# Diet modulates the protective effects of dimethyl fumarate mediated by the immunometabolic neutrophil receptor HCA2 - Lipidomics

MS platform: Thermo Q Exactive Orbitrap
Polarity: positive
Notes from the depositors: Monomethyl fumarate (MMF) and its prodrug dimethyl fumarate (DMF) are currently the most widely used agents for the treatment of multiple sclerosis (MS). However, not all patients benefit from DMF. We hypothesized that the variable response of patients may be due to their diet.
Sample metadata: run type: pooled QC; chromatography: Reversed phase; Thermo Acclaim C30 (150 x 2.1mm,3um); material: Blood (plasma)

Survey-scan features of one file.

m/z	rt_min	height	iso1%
896.377	3.32	8.2e5	-
767.152	3.32	7.8e5	190
309.277	3.32	6.3e5	-
487.350	3.36	5.0e6	24
545.355	3.36	3.0e6	-
733.142	3.36	2.3e6	91
748.152	3.36	1.3e6	107
480.306	3.36	1.1e6	-
527.345	3.36	1.1e6	-
1002.644	3.36	9.0e5	75
777.837	3.36	7.7e5	-
1110.664	3.36	7.3e5	-
762.492	3.36	7.2e5	126
674.440	3.40	3.8e6	98
689.116	3.40	3.7e6	97
540.363	3.40	3.4e6	-
703.791	3.40	3.0e6	105
718.466	3.40	2.2e6	134
958.618	3.40	2.2e6	108
980.631	3.40	1.4e6	117
636.419	3.40	1.3e6	34
1024.655	3.40	1.0e6	97
804.483	3.40	8.4e5	80
892.535	3.40	7.5e5	116
538.311	3.40	7.1e5	-
621.742	3.40	4.7e5	-
651.093	3.40	4.5e5	-
902.588	3.40	4.4e5	-
659.765	3.45	4.1e6	107
826.496	3.45	1.2e6	70
857.556	3.45	9.9e5	73
848.510	3.45	8.9e5	111
795.970	3.45	8.0e5	62
870.522	3.45	7.6e5	102
817.983	3.45	7.2e5	73
839.995	3.45	6.1e5	-
589.318	3.45	5.0e5	-
645.090	3.49	4.4e6	96
630.415	3.49	4.0e6	97
936.605	3.49	2.9e6	113
480.342	3.49	1.2e6	33
835.545	3.49	8.9e5	68
880.073	3.49	6.6e5	-
782.470	3.49	6.1e5	81
773.957	3.49	5.5e5	76
906.078	3.49	5.3e5	79
607.067	3.49	4.8e5	103
571.353	3.49	4.0e5	-
751.944	3.49	3.3e5	49
928.092	3.49	2.9e5	-
950.606	3.49	2.7e5	-
511.277	3.49	2.4e5	-
324.000	3.49	2.4e5	-
863.012	3.49	2.3e5	-
885.568	3.49	2.3e5	-
352.319	3.49	2.1e5	-
374.300	3.49	2.0e5	-
543.411	3.49	1.8e5	-
765.443	3.49	1.8e5	60
577.717	3.49	1.6e5	-
805.988	3.49	1.6e5	-
914.592	3.53	4.7e6	95
615.739	3.53	3.3e6	113
679.414	3.53	6.1e5	-
813.532	3.53	5.9e5	97
884.065	3.53	5.7e5	104
791.520	3.53	5.0e5	69
695.388	3.53	3.8e5	-
760.458	3.53	3.3e5	66
598.384	3.53	2.1e5	-
1326.778	3.53	2.1e5	63
1370.800	3.53	1.6e5	-
595.388	3.53	1.5e5	-
702.532	3.53	1.5e5	-
872.626	3.53	1.4e5	-
891.065	3.53	1.2e5	-
601.064	3.56	2.9e6	86
769.506	3.56	4.2e5	56
729.932	3.56	1.8e5	64
756.954	3.56	1.8e5	-
658.506	3.56	1.7e5	-
610.065	3.56	1.7e5	136
586.389	3.59	1.5e6	85
840.040	3.59	9.1e5	36
818.027	3.59	7.9e5	101
571.713	3.59	7.4e5	92
862.053	3.59	7.3e5	86
445.267	3.59	2.9e5	-
752.447	3.59	2.8e5	-
734.972	3.59	2.3e5	45
614.481	3.59	2.3e5	-
1282.752	3.59	2.0e5	78
738.445	3.59	1.5e5	-
566.376	3.59	1.4e5	-
1137.519	3.59	1.4e5	-
581.046	3.59	1.4e5	-
868.551	3.59	1.2e5	-
804.528	3.63	4.5e6	92
532.335	3.63	1.7e6	28
796.015	3.63	7.6e5	40
